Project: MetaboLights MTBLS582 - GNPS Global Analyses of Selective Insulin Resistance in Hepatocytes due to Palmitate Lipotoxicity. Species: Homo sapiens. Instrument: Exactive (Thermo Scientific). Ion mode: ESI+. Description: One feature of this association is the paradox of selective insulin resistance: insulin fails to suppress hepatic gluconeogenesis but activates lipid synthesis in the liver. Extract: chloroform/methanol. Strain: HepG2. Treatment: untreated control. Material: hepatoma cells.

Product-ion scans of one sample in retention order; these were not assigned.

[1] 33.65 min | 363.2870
[90.9772,100%]|[158.9640,46%]|[226.9509,4%]|[321.2402,2%]|[363.2865,31%]

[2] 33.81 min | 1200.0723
[92.1121,7%]|[169.1466,3%]|[254.2498,4%]|[365.3029,21%]|[366.3035,5%]|[383.9697,4%]|[601.5150,6%]|[857.7565,48%]|[858.7607,100%]

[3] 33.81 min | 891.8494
[92.1110,6%]|[226.9511,2%]|[307.3103,36%]|[308.2946,100%]|[309.3264,13%]|[310.3099,31%]|[325.3208,36%]|[327.3367,10%]|[515.9180,2%]|[573.5667,2%]|[589.5681,15%]|[591.5795,8%]

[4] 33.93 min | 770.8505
[90.9773,26%]|[158.9640,37%]|[226.9514,100%]|[294.9363,3%]|[362.9258,12%]

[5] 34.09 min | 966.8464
[90.9775,6%]|[113.9216,5%]|[122.0970,6%]|[132.8460,6%]|[158.9635,12%]|[218.9205,8%]|[226.9515,23%]|[241.7838,6%]|[288.1387,6%]|[382.3873,6%]|[383.3851,5%]|[384.3247,12%]|[527.4017,7%]|[527.8970,7%]|[724.0409,6%]|[734.7081,7%]|[966.8398,100%]

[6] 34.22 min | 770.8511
[90.9772,20%]|[158.9640,33%]|[226.9514,100%]|[294.9394,5%]|[362.9262,13%]|[430.9139,3%]

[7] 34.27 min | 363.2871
[90.9773,100%]|[158.9641,44%]|[226.9509,5%]|[321.2397,3%]|[363.2868,35%]

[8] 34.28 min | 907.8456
[81.0704,4%]|[83.0863,4%]|[85.1019,3%]|[95.0862,6%]|[97.1017,3%]|[109.1014,3%]|[226.9516,5%]|[307.3108,44%]|[308.2947,100%]|[325.3213,45%]|[551.5027,3%]|[552.5063,4%]|[589.5669,31%]|[633.5820,4%]|[634.5854,12%]|[662.6195,3%]

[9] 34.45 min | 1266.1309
[105.0706,5%]|[107.8537,6%]|[147.1422,6%]|[208.7522,6%]|[226.9511,9%]|[355.2992,13%]|[384.3257,100%]|[401.3538,57%]|[547.3882,6%]|[598.1829,6%]|[653.4639,7%]|[665.6005,12%]

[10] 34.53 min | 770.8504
[90.9772,24%]|[158.9640,31%]|[226.9514,100%]|[294.9384,5%]|[362.9258,13%]|[430.9145,3%]

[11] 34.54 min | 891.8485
[307.3106,40%]|[308.2943,100%]|[309.3264,10%]|[310.3101,31%]|[325.3210,38%]|[327.3369,13%]|[589.5671,15%]|[591.5818,12%]

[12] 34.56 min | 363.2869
[90.9772,100%]|[158.9640,47%]|[226.9513,5%]|[321.2401,2%]|[363.2868,36%]

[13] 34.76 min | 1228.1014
[115.0190,3%]|[258.9395,3%]|[324.6656,3%]|[365.3033,13%]|[579.5322,4%]|[601.5163,19%]|[629.5500,3%]|[648.7345,3%]|[885.7875,100%]|[1053.0886,4%]

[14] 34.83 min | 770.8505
[90.9773,24%]|[158.9642,35%]|[226.9515,100%]|[294.9393,3%]|[362.9265,11%]|[430.9136,3%]

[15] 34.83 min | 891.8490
[92.1040,3%]|[226.9519,2%]|[307.3106,40%]|[308.2946,100%]|[309.3257,12%]|[310.3103,35%]|[325.3207,35%]|[327.3373,9%]|[589.5690,12%]|[591.5812,12%]

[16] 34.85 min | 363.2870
[90.9773,100%]|[158.9641,44%]|[226.9510,5%]|[321.2395,3%]|[363.2866,36%]

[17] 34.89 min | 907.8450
[226.9516,4%]|[307.3106,39%]|[308.2947,100%]|[325.3213,38%]|[589.5666,29%]

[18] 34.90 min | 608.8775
[89.0602,4%]|[200.9522,59%]|[307.3109,32%]|[308.2939,100%]|[309.2971,26%]|[309.3269,21%]|[310.3102,85%]|[325.3215,31%]|[326.3258,7%]|[327.3368,22%]|[336.9279,5%]|[591.5793,12%]

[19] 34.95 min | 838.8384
[90.9771,14%]|[158.9640,27%]|[226.9514,100%]|[294.9386,4%]|[362.9257,19%]|[430.9139,8%]

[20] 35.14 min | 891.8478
[226.9513,2%]|[307.3107,36%]|[308.2943,100%]|[309.3257,13%]|[310.3101,32%]|[325.3212,40%]|[327.3354,14%]|[589.5693,11%]|[591.5821,9%]

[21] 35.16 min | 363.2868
[90.9773,100%]|[158.9641,45%]|[226.9514,4%]|[321.2394,2%]|[363.2865,32%]

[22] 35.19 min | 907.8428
[158.9641,2%]|[226.9513,6%]|[227.9550,2%]|[307.3106,42%]|[308.2946,100%]|[325.3211,42%]|[589.5667,30%]

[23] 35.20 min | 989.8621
[90.9775,3%]|[102.0097,3%]|[223.8398,2%]|[226.9521,3%]|[453.4024,2%]|[463.7855,2%]|[689.5935,45%]|[705.5897,52%]|[989.8600,100%]

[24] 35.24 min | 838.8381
[90.9772,16%]|[158.9640,25%]|[226.9513,100%]|[294.9391,6%]|[362.9259,20%]|[430.9140,7%]

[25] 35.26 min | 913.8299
[111.0081,2%]|[133.8818,2%]|[158.9633,2%]|[205.7660,2%]|[214.9353,2%]|[216.9233,3%]|[226.9517,4%]|[235.7989,2%]|[334.0081,2%]|[564.6915,2%]|[570.2885,2%]|[613.5645,33%]|[629.5584,47%]|[913.8295,100%]

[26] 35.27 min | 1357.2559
[81.0708,2%]|[89.1223,2%]|[95.0862,4%]|[109.1016,4%]|[111.1171,3%]|[121.1014,3%]|[147.1169,10%]|[149.1319,2%]|[161.1321,3%]|[175.1479,4%]|[200.9529,3%]|[219.2131,3%]|[226.9530,3%]|[241.7225,2%]|[243.2103,3%]|[247.2417,2%]|[282.7800,2%]|[288.1885,3%]|[321.2762,86%]|[322.2790,25%]|[369.3499,18%]|[370.3570,5%]|[527.2617,3%]|[618.7401,3%]|[689.6198,100%]|[690.6220,94%]|[895.0229,3%]|[1357.2443,4%]

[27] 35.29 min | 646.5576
[238.9998,12%]|[268.2411,1%]|[306.9870,11%]|[374.9742,2%]|[505.1307,1%]|[646.5565,100%]

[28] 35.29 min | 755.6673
[83.9575,5%]|[99.9997,7%]|[121.1018,5%]|[246.8950,7%]|[301.1411,10%]|[328.0047,6%]|[365.3008,44%]|[387.3237,39%]|[413.2660,100%]|[601.0650,7%]|[670.1304,7%]|[755.6765,50%]

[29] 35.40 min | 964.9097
[90.9771,9%]|[100.1127,60%]|[117.1391,4%]|[158.9641,17%]|[216.9233,32%]|[226.9514,59%]|[326.2373,3%]|[352.8970,19%]|[362.9236,4%]|[364.3566,26%]|[365.3593,18%]|[381.3836,100%]|[382.3870,61%]|[407.4069,4%]|[420.8861,7%]|[485.3451,3%]|[645.6280,36%]|[646.6334,100%]

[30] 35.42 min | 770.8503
[90.9772,23%]|[158.9640,33%]|[226.9514,100%]|[294.9384,4%]|[362.9264,13%]|[430.9119,3%]

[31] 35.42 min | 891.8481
[307.3110,32%]|[308.2588,3%]|[308.2945,100%]|[309.3259,9%]|[310.3105,32%]|[325.3207,43%]|[327.3355,11%]|[589.5645,15%]|[591.5800,10%]

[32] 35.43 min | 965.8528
[84.8944,3%]|[87.8803,4%]|[90.9777,5%]|[92.1110,3%]|[98.9078,4%]|[100.1127,22%]|[127.9354,4%]|[158.9633,6%]|[199.0525,4%]|[200.9520,8%]|[216.9223,5%]|[226.9512,22%]|[309.7844,4%]|[320.0796,5%]|[331.9460,4%]|[364.3595,6%]|[381.3823,33%]|[382.3876,39%]|[383.3892,8%]|[384.3272,34%]|[399.4149,4%]|[401.3506,7%]|[646.6312,19%]|[647.6359,38%]|[661.6100,6%]|[776.1689,4%]|[965.8461,100%]

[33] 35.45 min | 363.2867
[90.9772,100%]|[158.9640,45%]|[226.9509,5%]|[321.2387,2%]|[363.2866,35%]

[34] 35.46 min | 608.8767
[89.0602,3%]|[200.9521,53%]|[307.3105,28%]|[308.2936,100%]|[309.2969,20%]|[309.3269,22%]|[310.3101,77%]|[325.3214,35%]|[326.3246,7%]|[327.3368,23%]|[336.9254,4%]|[590.5674,4%]|[591.5803,11%]

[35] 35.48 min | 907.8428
[226.9514,6%]|[307.3107,44%]|[308.2946,100%]|[325.3210,42%]|[571.5576,2%]|[589.5666,30%]

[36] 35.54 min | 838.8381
[90.9773,17%]|[158.9641,27%]|[226.9514,100%]|[294.9384,5%]|[362.9261,21%]|[430.9139,6%]

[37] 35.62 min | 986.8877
[90.9778,4%]|[102.1045,4%]|[131.0859,4%]|[131.9721,4%]|[193.7690,4%]|[200.0890,4%]|[239.0018,5%]|[306.9875,8%]|[312.1714,4%]|[374.9763,14%]|[384.3259,20%]|[385.3275,38%]|[386.3320,30%]|[401.3514,6%]|[402.3541,16%]|[403.3598,14%]|[468.5216,4%]|[537.3006,4%]|[667.6050,4%]|[685.6203,19%]|[686.6248,48%]|[737.1393,4%]|[986.8914,100%]

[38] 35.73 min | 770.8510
[90.9773,21%]|[158.9641,32%]|[226.9514,100%]|[294.9391,4%]|[362.9268,14%]|[430.9126,3%]

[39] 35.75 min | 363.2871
[90.9773,100%]|[158.9641,44%]|[226.9514,5%]|[363.2868,32%]

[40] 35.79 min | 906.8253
[90.9774,17%]|[158.9641,24%]|[226.9514,100%]|[294.9380,4%]|[308.2949,5%]|[362.9257,26%]|[430.9150,9%]
